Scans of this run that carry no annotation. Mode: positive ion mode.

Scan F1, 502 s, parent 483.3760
107.0856 [472]  139.1154 [540]  141.0176 [540]  179.0667 [499]
186.0559 [513]  194.1261 [776]  223.0959 [493]  295.1517 [466]
353.1915 [472]  453.3740 [1046]  454.3782 [540]  481.3273 [1181]
481.3631 [776]  483.3790 [9999]

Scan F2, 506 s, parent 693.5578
184.0751 [3166]  185.0778 [312]  337.1951 [228]  337.2692 [9999]
338.2748 [2041]  339.2748 [269]  377.2625 [823]  379.2797 [5488]
380.2870 [1210]  690.4438 [217]  691.4586 [462]

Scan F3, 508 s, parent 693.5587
133.0863 [264]  184.0750 [5634]  185.0695 [328]  191.1324 [230]
303.2346 [513]  337.2710 [9999]  338.2758 [1595]  339.2798 [359]
377.2644 [1046]  378.2614 [491]  379.2815 [5737]  380.2801 [1343]
690.4669 [278]  691.4702 [633]

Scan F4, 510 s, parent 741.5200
133.0874 [2136]  147.1053 [1191]  184.0735 [9999]  185.0789 [1761]
195.0995 [783]  213.1118 [809]  306.2781 [2247]  325.2073 [893]
337.2620 [1421]  380.2851 [826]  429.2659 [842]  599.4919 [1855]
603.5314 [6015]  604.5359 [2076]

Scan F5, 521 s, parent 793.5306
143.1119 [684]  147.1057 [1067]  164.0120 [1131]  177.1137 [716]
179.1154 [645]  184.0737 [9999]  185.0808 [658]  191.1296 [1016]
213.1109 [645]  301.1620 [690]  605.5526 [978]  606.5530 [773]
666.4868 [862]  725.5506 [652]

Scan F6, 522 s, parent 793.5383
89.0614 [1606]  117.0916 [672]  147.1018 [665]  180.1071 [672]
184.0741 [9999]  187.1141 [745]  191.1192 [694]  195.0067 [1066]
605.5654 [694]  606.5616 [847]  649.4998 [884]  666.4897 [650]
725.5457 [810]  791.5458 [745]

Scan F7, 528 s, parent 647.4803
146.9831 [209]  333.2390 [2446]  337.2333 [9999]  338.2384 [1130]
339.2458 [234]  645.4369 [228]  647.4827 [2534]

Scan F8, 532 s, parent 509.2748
149.0649 [729]  163.0664 [518]  195.0963 [582]  217.1214 [448]
229.0388 [454]  231.2061 [518]  238.0383 [428]  256.2640 [467]
309.2780 [563]  337.1488 [627]  436.2129 [454]  453.2155 [1420]
454.2221 [703]  509.2753 [9999]

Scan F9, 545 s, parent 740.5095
89.0650 [825]  133.0870 [795]  177.0989 [711]  184.0737 [9999]
185.0785 [615]  191.1259 [1159]  213.1090 [938]  253.1006 [836]
264.2813 [615]  306.2715 [633]  309.1278 [591]  603.5335 [2820]
712.4298 [579]  738.5087 [699]

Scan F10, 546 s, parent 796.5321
89.0659 [970]  133.0863 [752]  146.9827 [1354]  147.1047 [865]
164.0125 [729]  167.9812 [654]  177.1124 [1308]  184.0744 [9999]
199.0941 [729]  213.1116 [1105]  271.1495 [1218]  301.1602 [684]
435.2488 [910]  794.5037 [737]

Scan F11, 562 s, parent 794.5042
103.0798 [647]  133.0895 [727]  146.9831 [1411]  147.1066 [802]
164.0073 [1294]  177.1100 [721]  184.0730 [9999]  185.0717 [748]
191.1260 [1101]  199.0954 [940]  205.1417 [732]  653.5346 [684]
792.4745 [785]  794.5070 [2378]

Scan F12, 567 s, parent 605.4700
107.0945 [112]  123.0465 [143]  139.1164 [104]  204.9793 [86]
270.9783 [88]  291.1984 [96]  307.1612 [102]  307.2216 [3427]
308.2273 [1048]  321.2400 [2202]  322.2408 [444]  348.9003 [101]
603.4506 [139]  605.4729 [9999]

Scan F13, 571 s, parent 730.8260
133.0878 [1553]  157.1234 [882]  177.1177 [1034]  179.1162 [660]
184.0729 [9999]  185.0775 [671]  191.1261 [2073]  199.0943 [923]
203.1286 [539]  213.1068 [756]  237.1081 [539]  311.1944 [570]
599.4258 [792]  669.4794 [635]

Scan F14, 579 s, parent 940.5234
86.1005 [1095]  135.0036 [580]  181.0900 [580]  212.0997 [597]
251.0925 [564]  479.2266 [613]  481.2833 [9999]  482.2899 [4611]
483.2563 [859]  588.5627 [564]  622.4839 [703]  745.4792 [1169]
804.5444 [4619]  805.5544 [2452]

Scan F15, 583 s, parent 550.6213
88.1178 [621]  107.0498 [574]  121.0655 [997]  176.0709 [659]
177.0813 [1006]  181.1061 [621]  193.0848 [893]  223.0944 [583]
237.1115 [912]  267.1167 [602]  273.0866 [640]  303.0825 [734]
467.3753 [602]  550.6230 [9999]

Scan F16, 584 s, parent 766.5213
120.9717 [1317]  133.0894 [1000]  146.9836 [1121]  147.1064 [810]
164.0091 [2832]  184.0750 [9999]  185.0752 [1045]  191.1307 [1152]
213.1073 [754]  341.3065 [754]  625.5099 [2394]  627.5323 [3286]
628.5306 [925]  629.5423 [1083]

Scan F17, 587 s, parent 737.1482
133.0902 [915]  169.0818 [599]  177.1087 [744]  184.0756 [9999]
185.0810 [1211]  199.0942 [626]  205.1403 [599]  230.1486 [638]
255.1554 [665]  572.5290 [757]  599.4965 [599]  734.5648 [1587]
735.4521 [606]  735.5742 [784]

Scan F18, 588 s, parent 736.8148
133.0874 [1062]  177.1043 [1062]  184.0740 [9999]  199.0983 [1062]
233.1647 [903]  267.1686 [1247]  297.1375 [779]  554.5071 [3381]
555.5236 [885]  572.5150 [2416]  573.5204 [1999]  599.4987 [1133]
734.4868 [911]  734.5693 [3344]

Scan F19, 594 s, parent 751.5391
91.0593 [1106]  133.0882 [2248]  146.9831 [2230]  147.1060 [952]
159.1399 [1296]  171.0997 [1016]  184.0764 [3625]  195.1072 [1188]
203.1835 [2158]  269.2258 [1079]  361.2747 [9999]  362.2760 [2512]
385.2763 [2502]  611.5403 [1233]

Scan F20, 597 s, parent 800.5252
133.0872 [4294]  173.1604 [3386]  177.1125 [4480]  233.1721 [3039]
311.8610 [2746]  338.1082 [2480]  621.4673 [4453]  729.5265 [3359]
730.5336 [3972]  745.4703 [9999]  796.5106 [4133]  797.5428 [2986]
798.5437 [3254]  798.6165 [2561]

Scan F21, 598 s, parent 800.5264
169.0772 [2032]  186.1225 [2595]  189.1112 [1871]  280.2052 [1710]
327.1385 [2092]  339.1347 [1650]  397.1750 [1810]  621.4821 [3381]
728.5521 [1850]  745.4739 [9999]  762.5049 [1810]  796.5406 [2073]
797.6182 [1952]  798.5427 [3562]

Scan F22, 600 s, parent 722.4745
137.0537 [834]  147.1035 [856]  184.0774 [1209]  203.1856 [1188]
269.2252 [622]  287.8561 [679]  361.2704 [9999]  362.2685 [1592]
364.2645 [1110]  389.2529 [749]  393.1990 [743]  583.5133 [962]
584.5084 [700]  719.4797 [891]

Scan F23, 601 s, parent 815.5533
115.0825 [924]  117.0918 [815]  184.0750 [9999]  186.0794 [1005]
215.1403 [1322]  231.1555 [770]  234.1727 [1078]  295.1447 [906]
337.1585 [815]  447.2882 [942]  505.3272 [933]  812.5538 [1883]
813.5731 [1739]  813.6735 [2029]

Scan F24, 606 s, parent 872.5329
146.9811 [1991]  181.0878 [1185]  413.2573 [914]  559.5151 [1185]
560.5139 [823]  621.4892 [2290]  622.4826 [2544]  745.4700 [2995]
746.4793 [1511]  747.4853 [1257]  748.4690 [1005]  804.5479 [9999]
805.5508 [5078]  806.5546 [1014]

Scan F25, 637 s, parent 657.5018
205.0445 [299]  221.1521 [312]  226.9548 [333]  279.1528 [377]
291.1198 [275]  315.0070 [316]  321.2386 [1594]  337.2675 [1035]
338.2726 [326]  359.2567 [482]  377.2586 [767]  521.2358 [309]
655.4844 [621]  657.5007 [9999]

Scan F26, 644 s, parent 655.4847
135.0055 [779]  181.0783 [857]  226.9532 [748]  251.0678 [647]
251.1216 [834]  295.1513 [873]  319.2225 [4504]  321.2372 [647]
338.2792 [639]  359.2486 [834]  375.2505 [1683]  376.2541 [655]
653.3187 [639]  655.4919 [9999]

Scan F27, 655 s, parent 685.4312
99.0887 [612]  121.1059 [572]  143.1017 [620]  165.0857 [604]
226.9541 [854]  255.0514 [540]  307.1445 [532]  324.2092 [1080]
349.2257 [637]  359.1870 [685]  584.2023 [652]  617.4757 [1047]
683.5239 [814]  685.4351 [9999]

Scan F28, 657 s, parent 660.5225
134.9871 [798]  209.0750 [880]  210.1297 [911]  235.1316 [839]
295.1483 [768]  321.2341 [1647]  323.2543 [6037]  324.2589 [1985]
337.2767 [5025]  357.2920 [757]  599.5339 [982]  657.5030 [4421]
658.5150 [2528]  660.5178 [9999]

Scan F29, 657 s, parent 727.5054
146.9830 [1887]  179.0618 [617]  319.1104 [715]  323.2557 [904]
337.2038 [660]  413.1956 [684]  545.4451 [696]  657.4989 [684]
659.5223 [9999]  660.5187 [3928]  662.6017 [788]  669.4502 [788]
685.4357 [2951]  686.4550 [1050]

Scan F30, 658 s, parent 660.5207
191.0706 [704]  207.1711 [366]  245.2255 [352]  251.1228 [655]
303.2291 [780]  321.2455 [500]  323.2562 [4457]  324.2538 [1534]
337.2749 [3280]  338.2792 [963]  379.2773 [2211]  657.5052 [687]
658.5036 [468]  660.5245 [9999]

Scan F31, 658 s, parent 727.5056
123.0454 [570]  146.9841 [2181]  181.0852 [669]  223.0968 [605]
323.2645 [878]  337.2671 [1082]  379.2809 [669]  659.5187 [9999]
660.5195 [5307]  661.5378 [855]  663.6180 [745]  669.4516 [715]
685.4296 [3049]  686.4470 [814]

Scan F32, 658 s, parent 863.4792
90.9809 [737]  108.0571 [426]  158.9669 [6235]  176.0620 [513]
226.9064 [412]  226.9518 [9999]  235.1685 [665]  312.1545 [621]
337.1238 [412]  343.2120 [499]  531.4453 [448]  659.5134 [1554]
728.5192 [954]  807.5811 [585]

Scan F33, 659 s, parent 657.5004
135.0086 [3652]  193.0832 [1999]  237.1071 [2261]  309.1643 [2898]
315.1935 [2406]  319.2695 [2058]  321.2368 [5102]  323.2502 [9999]
324.2741 [2522]  337.2777 [7392]  338.2832 [3972]  339.2910 [3247]
379.2790 [6201]  657.5012 [3999]

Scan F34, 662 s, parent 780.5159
107.9774 [432]  176.0771 [420]  184.0754 [9999]  185.0832 [618]
226.9579 [594]  233.1751 [678]  270.9938 [558]  287.1788 [426]
321.1726 [504]  401.1845 [486]  488.8416 [480]  508.9409 [546]
616.7915 [516]  778.5873 [504]

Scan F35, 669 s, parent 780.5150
155.0711 [552]  176.0720 [480]  184.0743 [9999]  226.9562 [1665]
288.0892 [552]  349.1532 [544]  362.9235 [688]  381.1143 [504]
406.9407 [544]  507.2208 [488]  511.3072 [480]  549.3286 [552]
777.5644 [881]  778.5560 [488]

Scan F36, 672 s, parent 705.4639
184.0738 [9999]  185.0724 [850]  219.2041 [603]  226.9537 [4450]
228.9498 [611]  242.0977 [579]  319.1695 [773]  362.9269 [1128]
365.1947 [696]  495.2525 [633]  637.4771 [7973]  638.4835 [4792]
639.4798 [904]  663.4601 [626]

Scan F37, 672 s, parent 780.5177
181.0904 [504]  184.0745 [9999]  205.1441 [529]  216.9273 [512]
226.9507 [504]  239.1304 [536]  251.1236 [560]  303.1424 [560]
349.2379 [488]  352.1896 [649]  356.0196 [488]  479.2449 [496]
645.5579 [721]  777.5874 [624]

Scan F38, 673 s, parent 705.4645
90.9808 [388]  124.0490 [347]  158.9668 [334]  176.0620 [310]
184.0738 [3752]  185.0754 [677]  226.9527 [886]  303.2207 [322]
357.2359 [649]  359.2540 [522]  481.2502 [306]  637.4771 [9999]
638.4799 [4577]  639.4875 [1808]

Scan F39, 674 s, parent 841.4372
90.9818 [1549]  158.9674 [7743]  161.0212 [450]  179.1054 [370]
184.0701 [530]  223.1089 [365]  226.9508 [9999]  227.9591 [580]
245.0818 [360]  265.0958 [345]  425.2171 [595]  430.9315 [390]
439.2201 [415]  637.4870 [395]

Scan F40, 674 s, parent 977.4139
158.9667 [1850]  163.0770 [275]  226.9509 [9999]  227.9511 [610]
228.9641 [319]  237.1052 [291]  294.9538 [271]  295.1057 [275]
298.0220 [348]  315.0211 [271]  362.9266 [1474]  367.1686 [327]
637.4831 [404]  639.4821 [259]

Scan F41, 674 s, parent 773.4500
141.0945 [292]  184.0711 [878]  210.0996 [271]  221.0801 [285]
226.9497 [1022]  227.1334 [267]  311.1400 [365]  359.2494 [632]
430.9141 [307]  637.4020 [491]  637.4749 [9999]  638.4814 [4628]
639.4712 [744]  730.4819 [390]

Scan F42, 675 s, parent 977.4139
158.9674 [802]  226.9514 [9999]  227.9567 [1063]  295.1531 [217]
296.0185 [220]  362.9219 [1434]  367.1674 [227]  409.2050 [213]
456.9516 [213]  760.8707 [271]

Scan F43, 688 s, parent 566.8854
109.1032 [751]  121.0625 [624]  137.0570 [597]  158.9637 [2070]
226.9499 [9999]  227.9640 [606]  230.9798 [850]  279.1147 [931]
309.1614 [714]  362.9266 [1103]  365.1577 [958]  369.1589 [606]
379.1680 [624]  564.5906 [940]

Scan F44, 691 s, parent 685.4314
84.0909 [616]  123.0470 [703]  135.0022 [648]  176.0718 [671]
181.0842 [821]  193.0865 [632]  249.1088 [640]  275.0785 [663]
295.1489 [679]  299.2693 [529]  317.1720 [529]  619.4851 [576]
683.6204 [569]  685.4302 [9999]

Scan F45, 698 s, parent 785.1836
184.0745 [9999]  255.0493 [453]  311.1317 [466]  327.1946 [604]
331.1691 [453]  479.2861 [460]  514.9990 [480]  619.2516 [446]
650.6044 [473]  723.4730 [706]  782.4648 [460]  782.5695 [3271]
783.3756 [610]  783.5685 [1393]

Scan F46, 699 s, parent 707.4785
137.0569 [693]  158.9669 [701]  175.0002 [668]  184.0735 [9189]
185.0724 [776]  186.0787 [926]  226.9439 [868]  323.1454 [818]
495.2646 [860]  607.3804 [960]  639.4915 [9999]  640.4964 [5390]
641.4913 [1027]  663.4755 [651]

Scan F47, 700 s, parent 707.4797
184.0732 [3054]  223.1396 [278]  241.1397 [267]  325.2109 [435]
351.1766 [264]  388.9011 [288]  458.7980 [326]  551.3248 [565]
607.3806 [476]  639.3972 [466]  639.4897 [9999]  640.4951 [4182]
641.4991 [1316]  705.5129 [329]

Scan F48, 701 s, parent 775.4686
147.0001 [472]  158.9671 [887]  162.0563 [483]  184.0730 [620]
194.0915 [483]  223.0853 [460]  226.9473 [699]  270.9821 [614]
303.1866 [438]  639.4962 [9999]  640.4169 [472]  640.4977 [4519]
641.4975 [1228]  709.5144 [500]

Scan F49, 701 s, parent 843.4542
90.9815 [1230]  101.0635 [640]  137.0650 [517]  158.9666 [8783]
165.0863 [495]  181.0885 [546]  205.1483 [539]  226.9513 [9999]
227.9523 [1172]  239.1291 [968]  279.2079 [582]  409.2210 [502]
709.4752 [531]  709.5291 [706]

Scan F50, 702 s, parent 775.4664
103.0159 [416]  134.9991 [510]  174.0389 [491]  206.1643 [472]
226.9503 [749]  257.1366 [428]  325.1610 [441]  447.2531 [441]
465.2571 [428]  616.5270 [636]  639.4919 [9999]  640.4933 [4389]
641.4965 [1499]  641.5535 [441]

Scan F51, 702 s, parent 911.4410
158.9638 [1658]  201.0198 [440]  217.1295 [293]  226.9146 [315]
226.9502 [9999]  228.9529 [440]  279.1168 [319]  293.1317 [328]
294.9340 [1520]  297.0235 [268]  430.9060 [324]  432.9074 [268]
639.4941 [332]  732.8895 [350]

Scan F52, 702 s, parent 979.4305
103.0163 [427]  133.0220 [379]  158.9614 [1232]  226.9494 [9999]
228.9576 [509]  255.0591 [373]  294.9318 [628]  298.9709 [646]
359.0351 [385]  362.9264 [2037]  417.1198 [355]  614.4169 [391]
700.9197 [427]  909.7636 [415]

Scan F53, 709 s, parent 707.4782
184.0724 [755]  303.2308 [252]  337.2732 [370]  359.2461 [370]
639.4920 [9999]  640.4928 [4548]  641.4942 [1006]  642.4965 [202]

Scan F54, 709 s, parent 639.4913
135.0050 [532]  161.0155 [602]  181.0851 [724]  193.0827 [431]
209.0799 [570]  223.0910 [468]  237.1091 [516]  283.2530 [495]
303.2232 [692]  311.2879 [490]  321.2592 [628]  337.2577 [953]
360.2561 [458]  639.4905 [9999]

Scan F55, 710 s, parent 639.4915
105.0769 [276]  175.0194 [255]  237.1121 [585]  283.2671 [506]
295.1433 [265]  303.2181 [828]  311.2816 [352]  337.2655 [1219]
338.2782 [678]  359.2450 [1302]  387.3063 [247]  407.2622 [265]
601.4924 [251]  639.4879 [9999]

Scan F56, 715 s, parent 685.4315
118.0957 [117]  123.0455 [126]  181.0889 [111]  207.0985 [113]
225.1008 [99]  295.1438 [98]  341.1616 [93]  347.1962 [90]
366.1177 [93]  382.0886 [101]  382.2220 [90]  552.3253 [141]
614.4921 [91]  685.4305 [9999]

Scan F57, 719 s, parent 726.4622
685.4296 [9999]  686.4322 [4582]  687.4381 [1052]

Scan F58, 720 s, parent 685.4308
685.4299 [9999]

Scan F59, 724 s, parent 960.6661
226.9488 [1672]  293.1245 [518]  294.9337 [743]  295.1160 [716]
295.1500 [9999]  296.1458 [975]  296.2477 [571]  297.1295 [1167]
297.1633 [1579]  298.9695 [571]  299.1451 [776]  362.9190 [630]
685.4189 [743]  754.5182 [624]

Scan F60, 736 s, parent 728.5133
146.9828 [796]  158.9636 [334]  177.0919 [387]  184.0724 [1099]
226.9521 [262]  271.1276 [276]  381.1826 [276]  409.2416 [291]
523.4729 [241]  669.4459 [340]  685.3177 [264]  685.4296 [9999]
686.4347 [4919]  687.4338 [1334]

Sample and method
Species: Mus musculus
MS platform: maXis 4G
This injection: extract: methanol-water (7:3); treatment: PLT bile acid gavage; material: feces
Project: Bile acids gavage experiment
MassIVE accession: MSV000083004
